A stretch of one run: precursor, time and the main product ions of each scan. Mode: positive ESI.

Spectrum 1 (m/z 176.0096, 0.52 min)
mass/charge	95.0086	86.0040	104.0144	116.0064	96.0026	86.9967	125.0097	115.9716	156.9943	106.9963	117.0017	108.0043	80.9800	90.1203
int	999	469	399	245	233	208	95	87	82	73	71	57	51	49

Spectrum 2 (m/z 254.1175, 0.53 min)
mass/charge	185.0763	176.0723	231.0655	213.0539	125.0420	195.0451	155.0443	116.0010	116.0387	134.0453	189.0550	139.0885	153.0313	97.9921	232.0676	146.0076	98.0621	70.0629	113.0404	146.0374	125.0119	177.0331	83.9765	164.0683	154.0229	104.0143	176.0402	152.0230
int	999	683	468	410	293	192	140	111	109	70	60	56	54	52	49	49	48	45	45	41	38	38	38	36	35	35	35	34

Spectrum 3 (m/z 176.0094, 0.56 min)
mass/charge	95.0093	86.0036	104.0163	116.0080	96.0046	125.0124	146.0073	77.9933	86.9950	78.1124	108.9967	137.0018	107.0053	77.0002	94.0141
int	999	412	220	119	90	75	71	51	50	43	36	33	33	27	24

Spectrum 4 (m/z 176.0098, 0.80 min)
mass/charge	95.0091	104.0156	116.0061	86.9947	86.0025	95.9966	146.0085	129.0046	101.9827	108.9948	89.9813	76.9998	100.9817	116.1524	77.9911	78.9902	95.0505	125.0095	109.9826
int	999	564	327	266	257	213	137	87	80	79	71	68	58	55	54	48	47	28	25

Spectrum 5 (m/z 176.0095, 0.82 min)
mass/charge	95.0093	116.0064	104.0143	86.0030	106.9995	86.9938	146.0081	125.0080	76.9958	108.9990	136.9851	95.9969	97.0060	108.0092	99.1211	148.8433
int	999	536	491	343	222	178	136	126	84	73	57	50	49	48	29	22

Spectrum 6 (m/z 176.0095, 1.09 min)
mass/charge	95.0082	104.0139	86.0034	116.0054	76.9983	86.9972	125.0136	137.0033	138.9590	95.0484	107.0030	85.8997	91.0844	146.0101	108.9930	87.9875	95.9335	113.8756
int	999	386	360	334	132	96	71	71	62	60	54	53	51	51	48	43	29	25

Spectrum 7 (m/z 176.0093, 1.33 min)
mass/charge	95.0074	86.0033	116.0048	104.0158	95.9980	76.9970	125.0118	134.9787	106.9981	116.0594	77.9545	86.0894	137.0021	77.9866	86.1135	97.9946	118.9474	152.9868	86.9895
int	999	471	210	205	98	95	91	61	53	45	41	41	41	40	39	38	28	27	27

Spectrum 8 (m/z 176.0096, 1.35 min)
mass/charge	95.0090	86.0025	104.0139	96.0031	116.0031	86.9896	146.0083	117.0007	137.0018	77.9874	134.0551	120.0016	125.9056
int	999	453	284	148	144	104	99	51	51	44	40	33	25

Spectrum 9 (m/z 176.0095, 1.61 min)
mass/charge	95.0088	86.0022	104.0144	116.0059	86.9949	125.0069	146.0082	76.0788	97.9965	130.0225	96.0122	76.9986	106.9987	79.0204	77.9859	98.8935	107.9884	95.0682	91.9771	116.9680	100.9803
int	999	539	488	136	119	107	102	98	67	67	59	54	52	52	51	51	51	47	43	31	27

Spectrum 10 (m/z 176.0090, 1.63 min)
mass/charge	95.0096	86.0036	116.0033	104.0136	86.9932	146.0070	96.0022	108.9922	94.8858	76.9268	102.9517	95.0787	76.9943	137.0029	94.9357	81.0176	100.9828	125.0084
int	999	536	285	193	180	130	108	104	91	79	76	68	67	60	53	43	41	40

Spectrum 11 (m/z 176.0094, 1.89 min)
mass/charge	95.0093	86.0039	116.0066	104.0151	96.0012	76.9969	146.0064	109.9877	138.9782	95.9814	70.9428	108.9943	87.9976	126.0002	116.9938	94.9470	136.9479	95.0794	125.0104	156.9873
int	999	332	243	201	113	93	79	65	49	47	47	46	43	38	33	32	31	30	24	20

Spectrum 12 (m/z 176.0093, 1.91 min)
mass/charge	95.0089	116.0056	104.0144	86.0044	125.0072	86.9917	76.9985	137.0027	97.9954	118.0031	96.0072	115.9803	103.9815	117.0047	100.9769	74.9769	107.0021	97.1031
int	999	373	271	232	115	105	72	58	40	34	34	33	32	30	27	25	24	21

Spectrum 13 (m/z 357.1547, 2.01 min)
mass/charge	139.0742	121.0645	189.0923	218.9177	141.0543	112.1468	111.0418	127.0391	122.0808	123.0484	99.0329	187.0423	108.8499	177.0585	177.0910	257.0500	169.0473	200.0968	266.0594	121.0278	201.0804	167.0668	191.0978	300.0988	279.1203	300.0630	206.0934	105.0441
int	999	538	229	168	142	140	130	123	117	116	106	102	100	97	97	91	90	85	83	82	81	80	79	71	64	60	59	50

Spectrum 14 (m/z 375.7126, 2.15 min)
mass/charge	120.0798	118.0632	98.0695	373.2201	74.0601	110.0725	127.0976	146.0609	173.1031	211.1415	132.0821	136.0734	247.1091	203.0825	274.1512	192.1022	86.0950	230.1291	174.0893	160.0758	201.1017	149.1051	91.0547	158.0901	193.1070	130.0629	183.0925	148.0763
int	999	844	800	750	599	514	514	446	431	412	372	315	297	289	265	257	255	246	239	229	220	186	179	177	170	168	143	141

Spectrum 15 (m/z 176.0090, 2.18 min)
mass/charge	95.0090	104.0129	116.0052	86.0039	125.0102	86.9928	76.9977	96.0021	146.0075	137.0018	108.0085	106.9995	87.9873	77.9799	87.8680	118.9941	156.9811	100.9739	108.9929	94.8835	126.0082	120.9641	97.0049	107.9926
int	999	376	319	196	192	131	129	119	80	63	57	51	38	36	31	30	29	28	27	26	26	26	26	22

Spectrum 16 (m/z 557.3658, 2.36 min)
mass/charge	557.3659	171.1489	86.0958	199.1441	143.1175	171.1139	72.0801	298.2152	369.2506	189.1230	270.1817	341.2543	359.2297	468.3163	157.0967	185.1637	142.1214	440.3264	213.1589	172.1530	260.1608	185.1295	225.1603	140.1072	170.1165	239.1751	370.2502	284.1978
int	999	407	385	337	192	169	126	115	115	102	97	96	95	88	82	74	59	58	52	37	34	32	32	25	25	24	23	20

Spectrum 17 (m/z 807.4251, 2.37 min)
mass/charge	807.4201	771.4072	789.4110	274.1562	486.3239	649.3466	86.0923	98.0710	127.0975	772.4063	173.1037	275.1439	749.3913	790.4185	487.2994	750.3554	123.0427	385.2564	180.0664	142.1230	643.3373	648.3358	216.0880	503.6798	753.4072	468.2580	773.4019	171.1470
int	999	199	164	84	82	73	70	67	62	62	59	54	51	49	46	46	42	41	41	38	38	36	34	34	34	34	33	33

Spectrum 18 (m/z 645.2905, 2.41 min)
mass/charge	139.0753	323.1497	165.0552	273.1134	245.1200	153.0541	135.0445	125.0582	291.1208	345.1293	121.0625	138.0666	140.0832	79.0547	109.0671	189.0872	107.0511	292.1333	137.0556	97.0286	166.0622	108.0542	324.1617	246.1194	130.0702	124.0503	97.0670	105.0449
int	999	760	434	374	252	220	209	200	135	133	126	122	119	106	96	87	85	77	76	65	60	60	56	54	53	52	51	50

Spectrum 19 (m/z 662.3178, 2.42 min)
mass/charge	323.1491	139.0756	273.1133	135.0435	245.1178	153.0545	165.0541	140.0789	291.1219	324.1553	125.0596	107.0488	246.1200	274.1186	109.0650	138.0658	79.0552	136.0475	189.0872	121.0648	167.0707	292.1262	203.1052	105.0427	227.1062	212.0836	137.0620	217.1226
int	999	919	430	322	302	223	159	153	149	135	132	101	80	76	73	58	57	52	47	43	43	36	33	32	30	24	21	21

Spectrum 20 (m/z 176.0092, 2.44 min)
mass/charge	95.0077	86.0064	104.0148	116.0081	86.9935	146.0034	118.0038	77.9916	74.9835	124.9962	95.9988	76.9918	107.0015	109.9844	100.9824	138.9722	72.9905	95.1054	97.9935
int	999	787	720	528	240	190	169	168	156	154	151	141	133	133	118	115	109	73	65

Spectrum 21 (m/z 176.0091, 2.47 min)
mass/charge	95.0088	86.0033	104.0132	86.9958	146.0079	116.0064	125.0128	77.0002	72.9904	108.9996	126.0123	99.0066	124.9932	95.9480	106.9996	95.0878
int	999	602	170	164	133	133	110	105	59	43	37	34	32	27	24	24

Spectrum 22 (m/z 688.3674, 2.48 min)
mass/charge	472.2208	557.2744	344.1609	72.0804	454.2112	157.0774	245.0908	211.1081	175.0882	158.0626	298.1606	199.0803	539.2634	228.1250	326.1432	217.0918	101.0731	203.0821	227.0801	361.1781	412.2056	540.2659	84.0423	558.2789	455.2386	343.1735	245.0422	201.1050
int	999	804	762	653	575	507	392	354	286	254	235	218	200	192	183	166	163	140	136	134	100	93	93	92	89	88	83	82

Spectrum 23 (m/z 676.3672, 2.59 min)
mass/charge	545.2719	332.1591	460.2213	146.0600	174.0535	72.0802	233.0910	228.1319	461.2203	333.1650	349.1894	147.0627	546.2780	101.0703	345.2123	186.1242	214.1207	304.1643	173.0703	432.2176	175.0545	169.0948	658.3659	286.1602	211.1087	327.1959	527.2625	528.2526
int	999	968	896	564	529	448	309	234	222	215	156	141	125	113	106	104	102	73	72	70	68	62	62	51	49	47	45	40

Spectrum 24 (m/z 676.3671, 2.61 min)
mass/charge	460.2228	332.1596	545.2726	146.0600	174.0548	72.0800	233.0943	461.2245	101.0706	228.1360	333.1624	349.1862	214.1177	345.2146	84.0421	546.2878	117.1027	217.1559	211.1135	175.0619	528.2637	304.1704	313.1820	527.2651	432.2266	166.0894	442.2196	173.0714
int	999	853	788	754	580	559	306	215	201	192	190	179	160	160	158	111	105	103	85	83	75	73	71	66	63	59	58	55

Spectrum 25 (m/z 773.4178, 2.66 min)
mass/charge	541.2766	328.1663	72.0798	456.2219	201.1015	228.1309	654.3632	211.1019	222.1128	90.0635	478.2009	541.2160	89.0618	81.0707	311.1824	498.5122	523.1900	494.1294	356.1148	271.1439	308.0692	539.6821	84.0433	101.0706	214.1144	138.0506	300.1749	229.0927
int	999	902	633	520	349	274	257	195	165	136	132	127	126	121	117	117	114	112	111	107	105	97	96	95	94	92	92	92

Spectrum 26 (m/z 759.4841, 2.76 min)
mass/charge	688.4336	253.1559	453.2708	706.4466	218.1216	236.1287	689.4362	352.2215	724.4553	467.2913	670.4171	254.1554	454.2716	337.2173	235.1392	162.0866	215.1257	235.1030	319.2024	122.1033	187.1453	139.0855	167.0832	707.4579	704.4016	291.2144	239.1382	236.1592
int	999	959	506	307	305	291	285	278	210	207	168	118	115	113	105	89	83	79	77	76	74	73	71	68	66	65	65	64

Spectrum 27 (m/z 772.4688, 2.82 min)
mass/charge	150.0913	239.1414	151.0939	772.4717	124.1135	718.4374	385.2357	754.4768	367.2225	736.4381	480.3113	266.1764	349.2104	605.3599	199.1069	126.0530	221.1274	388.2456	222.1161	498.3217	209.0877	187.1457	122.1015	257.1524	86.0947	284.1884	123.1166	152.1010
int	999	140	122	85	72	71	58	54	52	46	40	39	32	31	31	29	28	27	27	26	25	25	25	25	24	23	23	21

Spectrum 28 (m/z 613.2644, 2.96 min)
mass/charge	167.0339	195.0284	354.6793	205.0485	189.1290	175.0718	95.0863	273.1124	363.6834	381.1609	205.1602	189.0910	291.1220	168.0355	123.0811	107.0852	245.1206	109.0643	355.1788	177.0166	163.0770	371.1857	149.0957	213.0874	444.1722	521.3041	111.0424	153.0532
int	999	310	261	153	148	131	125	123	121	116	113	113	108	100	88	77	72	72	65	65	60	58	58	56	55	55	55	55

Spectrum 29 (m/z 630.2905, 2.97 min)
mass/charge	167.0349	399.1826	205.1583	177.0509	312.1602	291.1209	81.0692	161.0622	168.0365	369.1719	193.0514	296.1962	325.0988	123.0777	195.0183	119.0847	373.1255	99.0493	147.0811	222.1184	123.0526	109.0620	262.1444	139.0752	190.0496	276.0490	162.0901	400.1875
int	999	311	301	238	178	162	150	135	125	124	123	122	117	115	108	104	100	99	99	94	93	92	89	88	86	84	82	80

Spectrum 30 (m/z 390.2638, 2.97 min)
mass/charge	278.1661	260.1566	283.1211	120.0430	252.1351	269.1611	261.1458	118.0296	158.0765	255.1298	312.1552	119.0849	279.1646	265.1114	111.0451	297.1447	247.0959	95.0891	191.0583	281.1025	161.1321	299.1141	315.1616	167.0825	230.1431	82.0768	70.9777	199.0265
int	999	503	402	295	289	278	260	244	164	156	155	114	112	110	107	90	88	79	78	78	76	69	66	64	62	60	54	54

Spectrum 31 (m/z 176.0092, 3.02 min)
mass/charge	95.0093	116.0045	86.0016	104.0132	76.9991	96.0070	94.9945	77.9904	97.9945	86.9909	105.0186	125.0133	170.0183	127.0069	106.9999	170.9952	156.9827
int	999	942	647	584	328	306	306	261	124	105	95	90	66	64	50	45	44

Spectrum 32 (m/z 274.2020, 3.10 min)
mass/charge	225.1478	197.1538	119.0857	207.1368	161.1325	133.0631	93.0608	105.0697	96.0789	103.8949	189.1144	147.1169	153.1197	195.9499	208.1373	135.1145	107.0654	165.1213	135.0801	109.0986	114.9007	102.0885	83.0847	95.0023	95.0796	91.0540	118.9284	188.1090
int	999	870	529	365	274	211	171	171	131	124	118	116	107	105	104	102	101	96	95	92	91	89	82	81	81	78	70	67

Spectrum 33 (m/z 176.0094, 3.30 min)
mass/charge	95.0087	104.0142	116.0064	86.0038	106.9999	86.9941	146.0089	98.9915	108.9860	125.0087	156.9862	95.9947	107.9907	116.9906	96.9927	137.0009	110.0592	121.9673	77.9052	89.0373	89.9567
int	999	578	488	435	171	80	73	68	66	49	47	45	40	39	39	37	32	26	24	22	21

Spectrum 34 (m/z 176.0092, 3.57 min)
mass/charge	95.0104	86.0041	116.0052	104.0164	125.0122	77.0005	146.0090	95.9996	86.9942	76.9849	105.0126	77.9924	98.9860	96.9959	90.9874	108.9951
int	999	525	430	387	363	324	246	241	220	102	92	83	75	71	69	44

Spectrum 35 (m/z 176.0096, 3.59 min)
mass/charge	95.0086	86.0036	116.0082	104.0151	125.0144	86.9886	76.9992	77.9913	106.9989	97.0025	98.9165	128.0147	115.9346	89.0784	147.0877	125.1112
int	999	646	518	374	146	121	121	72	66	61	52	43	41	33	32	29

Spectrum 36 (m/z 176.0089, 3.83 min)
mass/charge	95.0093	86.0032	116.0064	106.9990	103.9976	125.0084	76.9906	85.9857	95.9972	94.9016	87.9975	87.0572	89.9601	104.9762
int	999	333	230	143	125	117	81	71	62	50	48	44	33	27

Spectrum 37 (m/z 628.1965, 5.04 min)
mass/charge	225.0420	355.0712	223.0627	299.0604	371.1000	73.0456	285.0067	429.0884	91.0590	300.0616	149.0449	226.0410	372.1035	281.0488	297.0800	167.0569	266.9989	301.0500	341.0190	303.0136	360.0247	227.0446	356.0764	430.0865	92.0564	227.0108	373.1166	359.0171
int	999	881	594	546	492	416	360	227	200	190	189	172	169	163	155	154	132	111	101	99	96	87	86	80	80	80	70	69

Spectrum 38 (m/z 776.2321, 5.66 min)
mass/charge	355.0685	299.0614	225.0429	371.0984	359.0274	285.0088	223.0623	300.0580	73.0464	429.0869	356.0644	167.0532	445.1164	91.0569	281.0516	297.0812	226.0440	503.1111	149.0445	267.0000	360.0349	207.0302	372.1042	286.0120	341.0122	283.0290	373.0858	303.0207
int	999	691	559	532	487	447	355	301	280	272	237	219	203	177	173	157	130	119	113	109	103	90	89	87	74	72	72	70

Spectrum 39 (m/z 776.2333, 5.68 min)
mass/charge	371.1014	355.0669	225.0441	299.0631	285.0103	356.0714	359.0284	372.1041	149.0419	429.0897	91.0550	357.0683	297.0884	267.0070	341.0198	73.0487	693.9928	286.0042	303.0219	281.0520	223.0623	445.1169	430.0819	300.0577	446.1257	185.7939	283.0316	75.0434
int	999	847	830	765	699	612	542	411	390	352	290	290	256	239	215	182	178	174	162	161	147	139	138	130	120	116	115	114

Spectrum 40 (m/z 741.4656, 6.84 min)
mass/charge	663.4576	607.3947	495.2683	439.2032	551.3308	496.2703	383.1482	664.4616	608.4015	327.0809	552.3295	440.2107	251.0448	384.1432	307.1085	363.1748	663.3973	609.3950	607.2847	385.1500	147.1071	497.2798	657.0575	489.8283	495.2015	252.0491	665.4546	666.5471
int	999	952	860	687	649	539	361	307	305	191	161	124	109	84	60	58	58	46	36	33	32	31	30	26	25	23	23	23

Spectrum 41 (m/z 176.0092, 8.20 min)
mass/charge	95.0087	86.0033	104.0136	116.0038	146.0078	95.9969	86.9879	77.9880	76.9968	89.9979	113.0196	100.9648	74.9759	97.9942
int	999	520	377	317	159	115	61	59	46	46	44	40	39	38

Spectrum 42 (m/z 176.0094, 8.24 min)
mass/charge	95.0093	116.0058	86.0039	104.0132	146.0078	76.9985	86.9923	87.9969	125.0098	108.0025	152.9985	109.9876	100.9832	107.0001	103.9774	69.9895	97.0021	77.9814	94.9028	137.0002	134.9788	147.0067	118.9485	104.0471
int	999	747	653	550	197	195	134	128	126	113	98	87	83	81	76	72	71	70	57	52	51	48	47	34

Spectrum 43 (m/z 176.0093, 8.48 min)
mass/charge	95.0090	86.0041	125.0139	116.0052	104.0137	86.9908	118.9944	106.9985	85.9857	100.9399	105.0155	95.9905	96.0056	97.9912
int	999	388	329	290	245	127	91	83	74	71	66	63	56	51

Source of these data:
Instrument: Maxis II HD Bruker q-TOF
Material: 6-(hydroxymethyl)pyridin-3-ol
Run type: standard
Study: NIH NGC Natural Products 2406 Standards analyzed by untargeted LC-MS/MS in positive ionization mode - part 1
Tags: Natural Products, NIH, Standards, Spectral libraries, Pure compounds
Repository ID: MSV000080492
